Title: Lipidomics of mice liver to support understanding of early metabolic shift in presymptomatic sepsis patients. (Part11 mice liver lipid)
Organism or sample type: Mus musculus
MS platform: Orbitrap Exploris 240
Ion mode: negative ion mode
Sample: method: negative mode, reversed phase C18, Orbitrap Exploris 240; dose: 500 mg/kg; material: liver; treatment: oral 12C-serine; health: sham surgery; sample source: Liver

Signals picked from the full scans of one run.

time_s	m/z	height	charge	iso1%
390	830.494	5.6e5	1	47
391	799.139	1.0e7	1	69
391	719.149	5.0e6	1	62
391	746.168	2.9e6	1	65
391	798.166	2.6e6	-	-
391	755.174	1.3e6	1	54
391	876.575	7.7e5	1	58
391	773.069	5.5e5	-	-
391	774.070	4.9e5	-	-
392	818.066	4.2e6	1	71
392	808.036	1.0e6	1	62
392	812.032	6.1e5	1	47
392	828.094	3.4e6	1	65
393	797.165	3.8e6	-	-
393	639.128	3.3e6	1	57
393	729.177	7.3e5	1	60
393	521.082	5.6e5	1	42
393	203.087	5.2e5	-	-
393	593.122	5.2e7	1	57
393	683.172	8.3e6	1	63
393	800.544	2.8e6	1	48
393	740.546	6.6e5	-	-
393	868.531	4.5e5	1	46
395	788.546	7.8e5	1	43
396	546.189	3.0e6	1	33
396	556.218	1.5e6	1	34
396	550.183	9.0e5	1	33
397	547.322	2.0e6	1	33
397	221.025	1.4e6	1	9
397	590.333	5.6e5	-	-
397	591.329	2.5e6	1	31
397	597.304	4.5e5	1	36
401	206.973	8.8e6	1	5
402	249.978	5.7e5	-	-
403	747.565	2.7e6	1	45
405	918.547	4.2e6	-	-
405	840.531	1.3e6	1	51
405	817.157	6.0e5	1	65
405	202.079	1.4e6	1	14
406	850.560	7.9e7	1	54
406	909.552	5.2e5	1	49
407	738.507	2.7e6	1	46
408	919.550	2.2e6	1	34
408	980.517	2.2e6	1	59
408	902.522	7.3e5	-	-
408	867.549	4.8e5	-	-
409	893.155	8.8e5	1	84
409	986.534	7.4e5	1	55
409	814.560	5.0e5	-	-
410	493.242	1.3e6	1	31
410	908.519	4.8e5	-	-
410	1048.505	7.5e5	1	57
415	256.955	1.7e6	-	-
415	299.002	8.1e5	-	-
416	346.018	5.2e5	1	16
416	210.950	1.9e6	-	-
418	782.637	5.6e5	1	47
418	876.575	1.4e7	1	55
418	1006.533	7.4e5	1	61
419	944.563	1.5e6	1	56
419	866.547	4.7e5	-	-
420	834.529	3.4e6	1	54
427	304.914	6.9e5	-	-
428	776.544	5.2e6	1	47
428	887.193	1.3e6	1	76
428	844.531	6.4e5	1	46
432	953.536	1.0e6	1	57
433	1015.507	5.5e5	1	64
434	956.517	1.2e6	1	53
434	895.550	1.2e6	-	-
434	878.522	4.6e5	1	48
434	885.549	3.2e7	1	53
437	202.079	1.9e6	-	-
437	826.560	6.3e7	1	51
437	203.087	4.8e5	-	-
438	762.507	6.9e7	1	49
439	894.547	2.3e6	-	-
439	830.494	2.2e6	1	43
439	816.530	7.1e5	-	-
439	685.481	6.1e5	-	-
440	892.465	1.2e6	1	53
445	210.950	1.4e6	-	-
445	256.955	1.3e6	-	-
445	299.002	5.0e5	-	-
447	920.563	1.3e6	1	57
448	982.533	7.1e5	1	56
448	852.575	1.8e7	1	53
448	856.510	1.3e6	1	55
448	918.481	7.7e5	1	55
449	747.518	1.7e6	1	46
449	861.550	1.2e6	1	49
450	788.523	2.4e7	1	50
450	743.139	1.4e7	1	71
450	810.528	3.6e6	1	49
450	833.189	1.1e6	1	73
450	580.494	6.4e5	1	41
450	727.108	5.5e5	1	65
450	817.156	9.5e5	1	83
450	789.144	8.3e5	1	78
452	803.196	9.3e5	1	69
455	802.560	1.2e8	1	47
456	713.147	7.9e5	-	-
457	667.141	6.4e6	1	64
457	595.101	2.5e6	1	58
457	802.639	7.1e5	1	34
458	870.547	4.1e6	1	48
458	792.531	1.3e6	1	45
458	854.522	6.6e5	1	55
458	714.148	6.4e5	1	64
458	932.518	2.2e6	1	50
459	938.534	6.8e5	1	59
460	1000.505	7.7e5	1	52
461	819.550	4.9e5	-	-
462	493.242	1.2e6	-	-
464	221.025	1.2e6	1	7
467	896.563	1.6e6	1	56
467	958.533	8.8e5	-	-
467	831.584	6.5e5	1	17
468	864.575	6.5e5	1	58
469	828.575	2.1e7	1	50
469	818.547	5.6e5	-	-
469	878.591	5.5e5	1	53
469	959.536	4.7e5	1	39
470	1478.023	7.2e5	1	86
470	743.138	7.0e5	1	65
471	738.507	4.4e7	1	45
471	806.495	2.9e6	1	47
471	868.465	1.6e6	1	51
471	874.482	6.3e5	1	50
473	936.452	6.9e5	1	50
479	1030.093	9.3e5	1	82
479	1034.090	6.4e5	-	-
480	1021.197	8.5e6	1	89
480	1071.179	4.9e5	1	97
481	941.205	2.3e6	1	90
482	297.047	7.8e5	1	21
482	387.097	6.7e5	1	31
483	951.234	1.5e7	1	85
483	313.078	5.6e6	1	21
483	239.060	3.6e6	-	-
483	223.028	2.3e6	-	-
483	1040.122	2.1e6	1	79
483	1050.152	1.7e6	1	100
483	1032.091	1.2e6	1	75
483	1019.222	7.2e5	1	96
483	240.059	4.8e5	-	-
483	977.230	4.7e5	1	88
483	894.481	1.8e6	1	48
483	968.224	1.3e6	1	90
483	900.498	7.8e5	1	49
483	862.490	5.1e5	1	63
484	832.510	2.8e6	1	54
484	767.532	9.3e5	1	16
484	962.468	8.3e5	1	52
485	764.523	3.6e7	1	49
485	840.575	5.3e5	1	46
486	887.565	2.6e6	1	52
487	797.604	2.2e6	1	42
487	789.144	1.0e6	1	68
487	853.579	7.1e5	-	-
488	743.139	1.4e7	1	73
488	833.189	1.4e6	1	79
488	947.183	5.7e5	1	83
489	869.165	7.7e5	1	82
490	852.575	1.3e6	-	-
491	714.507	1.9e7	1	44
491	912.453	4.5e5	1	48
492	828.575	1.6e7	1	51
492	782.495	1.5e6	1	42
492	844.465	8.8e5	1	43
492	958.533	8.0e5	1	53
492	567.088	5.3e5	1	55
493	896.563	1.6e6	1	49
493	790.557	5.1e5	-	-
493	818.547	5.1e5	1	46
494	667.141	6.7e5	1	63
496	746.512	1.5e6	1	49
502	219.845	5.4e5	-	-
504	776.523	7.3e5	1	46
505	840.575	1.3e6	1	50
506	740.523	1.4e7	1	46
506	808.510	1.5e6	1	46
506	870.481	9.4e5	1	43
506	790.537	5.6e5	1	50
506	938.468	4.6e5	1	55
507	854.591	2.3e6	1	53
507	816.575	7.0e5	1	49
516	304.914	7.1e5	-	-
520	764.523	2.0e6	1	48
526	816.575	1.3e6	1	48
530	741.526	6.8e5	1	26
537	722.512	2.6e6	1	45
537	854.591	7.5e5	1	49
538	346.018	5.6e5	-	-
540	1008.548	1.0e6	1	60
540	1076.537	5.9e5	1	58
540	1014.565	4.9e5	1	66
540	878.591	1.8e7	1	54
540	946.578	2.0e6	1	51
541	256.955	1.7e6	-	-
